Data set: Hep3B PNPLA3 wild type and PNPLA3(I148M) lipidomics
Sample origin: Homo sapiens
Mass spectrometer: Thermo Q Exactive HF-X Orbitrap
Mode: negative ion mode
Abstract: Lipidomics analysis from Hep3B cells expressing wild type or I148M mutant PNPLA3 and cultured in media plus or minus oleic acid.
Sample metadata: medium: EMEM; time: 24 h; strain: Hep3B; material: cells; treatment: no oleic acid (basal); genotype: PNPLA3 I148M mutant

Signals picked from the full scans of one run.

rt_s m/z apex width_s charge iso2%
1026 727.600 4.7e4 44 - -
1026 260.916 4.1e4 8 - -
1027 248.973 1.8e5 57 - -
1027 984.737 8.9e4 10 - -
1027 692.956 7.7e4 4 - -
1027 288.937 6.5e4 12 - -
1027 988.703 5.2e4 11 - -
1027 744.598 5.0e4 28 - -
1027 687.340 5.0e4 4 - -
1027 230.986 4.6e4 33 - -
1027 732.626 3.9e4 10 - -
1028 241.996 1.4e5 48 2 -
1028 781.607 8.0e4 63 - -
1029 1009.748 1.3e5 11 1 -
1029 715.614 6.6e4 79 - -
1029 720.590 4.3e4 28 - -
1029 400.909 4.0e4 31 - -
1030 1224.819 1.3e5 5 1 -
1030 736.585 6.8e4 9 - -
1031 847.691 9.9e4 10 1 -
1032 884.720 6.7e4 4 - -
1032 275.076 4.4e4 11 - -
1033 723.627 7.1e4 6 1 -
1034 668.621 3.6e5 6 1 12
1034 736.610 2.4e5 6 1 -
1034 820.646 1.4e5 21 1 -
1034 696.607 1.0e5 6 - -
1034 804.634 7.6e4 6 - -
1034 736.647 7.4e4 5 - -
1034 891.672 6.8e4 13 - -
1034 956.658 6.3e4 19 - -
1034 660.630 5.8e4 4 - -
1034 698.606 5.6e4 4 1 -
1035 915.690 3.1e5 18 - -
1035 690.641 7.3e4 6 - -
1035 658.591 4.7e4 4 - -
1036 872.639 2.3e5 17 1 -
1036 1007.896 4.2e4 40 - -
1037 918.619 2.6e5 5 1 25
1037 986.608 7.9e4 5 - -
1037 584.533 5.1e4 21 - -
1038 509.494 2.7e5 129 1 -
1038 695.638 1.1e5 5 - -
1038 849.662 1.1e5 17 - -
1038 916.693 9.7e4 17 - -
1038 778.637 7.3e4 13 - -
1038 943.654 6.8e4 19 - -
1038 1058.641 6.5e4 14 - -
1038 816.609 4.7e4 16 - -
1038 802.561 4.0e4 37 - -
1038 979.692 3.9e4 8 - -
1039 1063.654 2.2e5 16 1 23
1039 870.704 5.7e4 5 - -
1039 945.728 5.5e4 15 1 -
1039 860.152 4.9e4 9 - -
1039 852.394 4.9e4 14 - -
1039 896.721 4.9e4 4 - -
1039 1193.610 4.6e4 16 - -
1039 686.509 4.4e4 24 - -
1040 1125.851 8.7e4 11 1 -
1040 1674.383 8.2e4 10 1 53
1040 481.332 8.1e4 14 - -
1040 1199.629 6.2e4 20 - -
1040 867.085 5.2e4 14 - -
1040 985.637 4.9e4 15 - -
1040 962.686 4.7e4 18 1 -
1040 1041.659 4.3e4 15 - -
1041 1029.870 1.1e5 9 1 -
1041 1001.841 9.6e4 8 1 49
1041 982.673 6.6e4 17 - -
1041 911.706 5.4e4 13 - -
1041 788.618 4.0e4 10 - -
1042 800.675 2.4e5 15 - -
1042 991.903 1.8e5 5 1 33
1042 1059.891 1.5e5 5 1 -
1042 989.651 1.4e5 14 1 -
1042 868.606 1.4e5 12 1 -
1042 964.703 1.3e5 16 1 -
1042 1057.637 9.4e4 18 - -
1042 973.672 8.4e4 12 - -
1042 917.650 6.9e4 9 - -
1042 936.594 5.6e4 11 1 -
1042 859.239 4.8e4 12 1 -
1042 1062.769 4.2e4 4 - -
1042 712.647 2.5e5 5 1 -
1042 780.635 2.3e5 5 1 -
1042 1125.623 6.5e4 13 1 -
1042 944.660 6.3e4 13 - -
1042 1008.898 5.3e4 16 - -
1042 1011.641 4.6e4 17 - -
1042 511.473 4.0e4 29 - -
1043 858.708 1.2e5 4 - -
1043 1276.813 8.1e4 4 1 -
1043 922.690 5.8e4 14 1 -
1044 896.676 2.0e5 18 1 -
1044 732.615 1.2e5 5 1 -
1044 801.677 6.7e4 14 - -
1044 1200.631 4.4e4 11 - -
1045 664.625 2.2e5 6 1 22
1045 713.538 6.6e4 80 1 -
1045 986.758 5.0e4 9 1 -
1045 741.569 4.6e4 33 - -
1045 1762.406 4.1e4 4 - -
1046 747.617 1.7e5 75 - -
1046 794.598 1.5e5 7 - -
1046 1131.641 1.1e5 17 1 -
1046 894.620 6.8e4 9 1 -
1046 658.478 4.2e4 19 - -
1047 697.611 2.4e5 7 1 15
1047 634.614 2.4e5 6 1 -
1047 710.627 1.9e5 5 1 -
1047 778.618 1.8e5 5 1 -
1047 668.621 1.4e5 5 1 -
1047 862.655 1.3e5 22 1 20
1047 795.598 1.2e5 5 1 -
1047 840.652 6.4e4 5 1 -
1047 898.684 4.2e4 16 - -
1048 888.723 6.8e4 14 1 -
1049 858.679 7.0e4 26 - -
1049 846.666 5.5e4 5 - -
1049 1300.092 4.0e4 4 - -
1050 1378.108 1.5e5 6 1 46
1050 742.632 4.5e4 43 - -
1050 1290.152 6.1e4 5 1 -
1051 662.610 1.1e5 5 1 -
1052 764.605 4.4e4 7 - -
1053 870.705 3.6e5 9 1 18
1053 938.688 1.4e5 19 1 -
1055 314.112 4.8e4 101 - -
1055 297.059 3.9e4 26 - -
1056 678.641 2.9e5 5 1 11
1056 720.591 4.7e4 13 - -
1057 1046.773 6.2e4 5 1 -
1057 876.648 4.3e4 9 1 -
1058 696.608 6.3e4 4 - -
1058 723.626 5.2e4 5 1 -
1059 758.608 8.5e4 6 1 -
1059 920.637 4.1e4 6 - -
1059 814.635 2.0e5 9 1 25
1059 866.665 1.5e5 30 1 -
1060 784.623 1.9e5 7 1 -
1061 737.642 3.0e5 6 1 13
1061 834.629 2.5e5 6 1 27
1061 900.716 2.1e5 6 1 15
1061 674.646 1.6e5 6 1 -
1061 854.707 5.1e4 5 - -
1061 968.703 3.9e4 5 - -
1063 652.625 2.9e5 5 1 -
1063 720.615 1.5e5 4 1 -
1063 1085.779 7.5e4 9 1 39
1063 704.658 4.3e4 9 - -
1065 910.737 5.5e4 4 - -
1066 682.637 2.0e5 6 1 -
1066 750.624 1.7e5 6 1 -
1066 864.650 8.7e4 7 1 -
1066 861.595 4.7e4 27 - -
1067 985.748 1.0e5 8 1 23
1068 1011.764 3.3e5 8 1 22
1068 248.972 1.6e5 12 - -
1068 786.638 8.5e4 8 - -
1068 348.954 5.2e4 57 - -
1068 778.638 4.9e4 20 - -
1069 1037.780 2.6e5 8 1 27
1069 760.622 5.3e4 7 - -
1070 1367.901 4.4e4 7 - -
1070 720.590 3.9e4 7 - -
1073 202.939 9.2e4 68 - -
1073 762.241 5.6e4 5 - -
1073 684.642 5.2e4 7 - -
1073 372.902 5.0e4 10 - -
1073 203.941 4.7e4 79 - -
1073 536.884 4.0e4 20 - -
1073 747.634 3.3e5 4 1 -
1073 854.664 3.1e5 7 1 20
1073 523.510 2.5e5 99 - -
1073 248.973 1.8e5 6 - -
1073 780.672 1.6e5 5 1 -
1073 1334.245 1.5e5 4 1 -
1073 852.649 1.2e5 5 1 -
1073 878.665 1.2e5 6 1 -
1073 694.305 1.1e5 5 - -
1073 700.001 1.1e5 5 - -
1073 694.985 9.8e4 5 - -
1073 941.697 6.6e4 22 - -
1073 792.618 6.5e4 6 - -
1073 668.613 5.8e4 5 - -
1073 302.833 5.0e4 8 - -
1073 728.558 4.8e4 6 - -
1073 582.881 4.5e4 40 - -
1073 902.685 4.3e4 12 - -
1074 204.940 1.3e5 105 - -
1074 689.334 1.2e5 5 - -
1074 300.975 1.0e5 60 - -
1074 332.922 6.8e4 9 - -
1074 567.536 6.3e4 6 - -
1074 793.553 5.1e4 5 - -
1074 306.919 4.4e4 38 - -
1075 325.184 1.6e5 367 - -
1075 214.352 1.4e5 8 - -
1075 838.713 1.2e5 4 - -
1075 206.942 7.8e4 30 - -
1075 242.995 5.1e4 70 - -
1076 952.708 3.4e5 5 1 21
1076 656.886 5.5e4 10 - -
1076 858.679 5.1e4 20 - -
1077 297.153 7.4e4 273 - -
1077 1394.921 6.8e4 7 - -
1078 682.637 5.7e4 4 - -
1078 750.624 4.4e4 3 - -
1078 312.172 3.9e4 5 - -
1079 719.587 9.1e4 99 - -
1080 843.593 1.6e5 69 1 30
1080 722.667 1.2e5 5 1 -
1080 902.664 9.0e4 5 1 -
1081 790.655 8.3e4 5 1 -
1082 214.349 3.9e4 12 - -
1083 248.972 1.7e5 19 - -
1083 1317.886 6.4e4 7 1 -
1084 896.636 1.8e5 7 1 17
1084 964.625 6.8e4 7 1 -
1084 867.669 6.5e4 14 - -
1085 788.639 3.0e5 5 1 -
1085 710.622 5.3e4 5 - -
1086 734.668 1.0e5 5 1 -
1086 524.513 9.9e4 100 - -
1086 230.931 7.2e4 135 - -
1086 1365.884 5.8e4 10 1 -
1086 834.627 4.5e4 4 - -
1086 1443.931 4.4e4 13 1 -
1086 988.774 4.1e4 6 1 -
1087 776.639 1.5e5 6 - -
1087 802.656 7.5e4 5 - -
1087 1039.903 5.1e4 7 1 -
1088 708.652 2.6e5 5 - -
1088 671.450 4.9e4 10 2 -
1090 763.605 9.2e4 64 - -
1090 902.686 4.3e4 13 1 -
1091 764.640 2.8e5 6 1 13
1091 666.641 7.3e4 6 - -
1091 686.623 4.7e4 5 - -
1091 734.631 4.2e4 6 - -
1092 878.665 1.4e5 6 1 24
1092 684.456 5.3e4 8 2 -
1092 886.738 5.2e4 4 - -
1093 762.601 1.8e5 99 - -
1093 1419.930 1.8e5 14 1 -
1093 1391.899 1.5e5 9 1 -
1093 1459.886 4.5e4 10 1 -
1094 816.649 4.9e4 8 1 -
1098 1485.903 6.6e4 8 1 43
1099 1417.915 2.2e5 8 1 -
1099 822.630 5.9e4 8 1 61
1099 854.665 5.4e4 8 - -
1100 1445.947 2.0e5 15 1 -
1100 698.623 1.1e5 7 1 42
1100 697.464 9.2e4 7 2 -
1100 898.736 5.3e4 6 1 -
1100 662.647 4.8e4 7 - -
1100 692.657 4.3e4 7 - -
1102 248.972 1.8e5 15 - -
1102 811.582 6.8e4 67 - -
1103 696.652 2.1e5 5 1 -
1103 764.640 1.1e5 5 1 -
1103 1357.917 7.6e4 9 1 43
1103 955.711 7.3e4 21 - -
1103 248.945 5.5e4 46 - -
1103 249.030 4.5e4 31 - -
1104 942.718 1.5e5 20 1 -
1105 888.726 3.0e5 21 - -
1105 1065.811 4.9e4 6 - -
1105 1443.930 1.5e5 9 1 -
1105 706.673 1.0e5 5 - -
1105 710.471 7.3e4 6 2 -
1105 1511.919 5.6e4 8 1 35
1105 1023.698 4.6e4 17 - -
1105 956.714 4.0e4 14 - -
1106 1013.780 6.7e4 9 1 32
1107 1039.795 1.7e5 8 1 33
1107 889.730 1.0e5 23 - -
1107 737.581 9.2e4 134 - -
1108 1383.933 1.6e5 10 1 38
1108 842.666 9.1e4 6 1 -
1108 874.692 5.4e4 18 - -
1108 748.618 3.9e4 38 - -
1109 880.681 4.3e4 6 1 -
1110 538.529 1.0e5 107 1 -
1110 248.948 3.9e4 19 - -
1111 748.683 1.1e5 4 1 -
1111 820.740 7.4e4 5 1 -
1111 816.671 5.3e4 4 - -
1111 248.887 4.9e4 23 - -
1112 520.910 2.6e5 55 - -
1112 248.972 1.7e5 4 - -
1112 849.679 4.9e4 32 - -
1112 1007.898 4.4e4 87 1 -
1114 916.702 2.2e5 39 - -
1114 1472.967 9.6e4 18 - -
1114 1345.918 1.8e5 12 1 39
1114 848.675 7.5e4 26 - -
1114 248.891 4.3e4 14 - -
1115 748.647 1.8e5 4 1 -
1115 1409.951 1.4e5 11 1 47
1115 685.464 6.6e4 8 - -
1116 917.706 1.4e5 38 1 -
1117 720.590 4.7e4 69 - -
1118 1461.902 6.4e4 9 1 42
1118 1529.891 4.3e4 6 1 -
1118 958.674 4.1e4 15 - -
1119 1393.916 1.9e5 12 1 -
1119 890.687 1.8e5 27 1 19
1119 861.593 8.8e4 70 1 -
1119 1011.812 7.9e4 19 - -
1120 712.639 2.8e5 5 1 41
1120 739.658 1.3e5 5 1 -
1120 676.661 1.3e5 5 1 -
1120 836.645 1.2e5 6 1 -
1121 537.525 2.6e5 104 - -
1121 702.588 7.8e4 87 - -
1121 1497.979 6.8e4 7 1 -
1122 859.588 3.4e5 88 - -
1122 1435.967 7.2e4 8 1 -
1122 1481.902 4.3e4 8 1 57
1122 1555.908 8.9e4 8 1 -
1122 1012.816 6.4e4 13 1 -
1122 214.353 5.8e4 6 - -
1122 966.717 4.1e4 20 - -
1123 248.972 1.7e5 12 - -
1123 698.471 1.3e5 6 2 -
1123 1487.918 1.2e5 10 1 46
1123 1469.946 9.2e4 8 1 -
1123 462.323 5.0e4 33 - -
1123 1623.892 4.3e4 5 1 -
1124 706.673 4.9e4 5 - -
1125 727.648 5.6e4 94 - -
1126 839.619 1.0e5 73 - -
1126 748.619 4.8e4 43 - -
1126 721.588 4.1e4 36 - -
1127 1581.918 9.7e4 9 - -
1127 595.568 5.3e4 53 - -
1128 248.972 1.8e5 17 - -
1128 711.479 1.4e5 6 2 -
1128 473.283 1.0e5 36 - -
1128 820.742 5.4e4 8 - -
1129 1473.978 2.7e5 12 1 -
1129 1513.934 1.3e5 10 1 50
1129 834.757 6.3e4 5 1 -
1129 1359.932 5.3e4 9 - -
1129 1495.964 5.3e4 8 1 -
1129 808.742 4.5e4 4 - -
1130 1582.922 7.0e4 8 1 -
1130 795.635 4.9e4 67 - -
1130 297.162 4.6e4 27 - -
1130 856.681 1.6e5 6 1 23
1130 580.576 7.7e4 95 - -
1132 860.591 2.2e5 68 - -
1132 742.632 5.5e4 85 - -
1132 741.569 5.1e4 18 - -
1132 629.443 4.9e4 86 1 -
1133 1385.949 2.1e5 11 1 36
1133 1471.962 1.8e5 11 1 -
1133 840.622 6.4e4 52 - -
1133 738.583 5.2e4 29 - -
1133 1608.940 4.1e4 9 - -
1135 724.684 1.0e5 6 1 -
1135 713.621 8.0e4 58 - -
1135 1539.949 5.8e4 9 1 49
1135 812.586 4.0e4 28 - -
1136 724.487 7.1e4 13 2 -
1136 792.670 4.8e4 4 1 -
1137 1433.946 6.1e4 8 1 -
1138 1411.964 3.3e5 10 1 36
1139 656.886 4.6e4 14 - -
1141 248.891 6.0e4 15 - -
1142 736.684 9.5e4 5 1 -
1143 1437.983 1.9e5 8 1 39
1143 1347.933 1.1e5 10 - -
1143 1376.960 5.7e4 9 - -
1143 348.954 5.1e4 11 - -
1144 520.910 2.7e5 13 - -
1144 1395.929 8.1e4 11 1 -
1144 625.577 4.4e4 42 - -
1144 1499.989 4.4e4 28 - -
1145 248.948 6.6e4 10 - -
1145 248.885 5.5e4 10 - -
1145 699.479 1.1e5 10 2 -
1145 1489.933 1.0e5 11 1 46
1145 1348.937 6.8e4 11 1 -
1145 1557.921 6.1e4 12 1 65
1146 1421.947 3.4e5 11 1 -
1146 820.740 9.4e4 5 1 -
1147 555.499 3.6e5 94 - -
1147 822.756 1.5e5 5 1 -
1147 846.756 9.9e4 7 1 -
1147 761.605 4.0e4 62 - -
1148 499.436 3.1e5 71 - -
1148 848.772 2.5e5 5 1 18
1148 551.541 2.3e5 86 1 -
1148 565.557 2.3e5 98 - -
1148 294.179 7.2e4 45 - -
1148 1651.922 4.5e4 12 - -
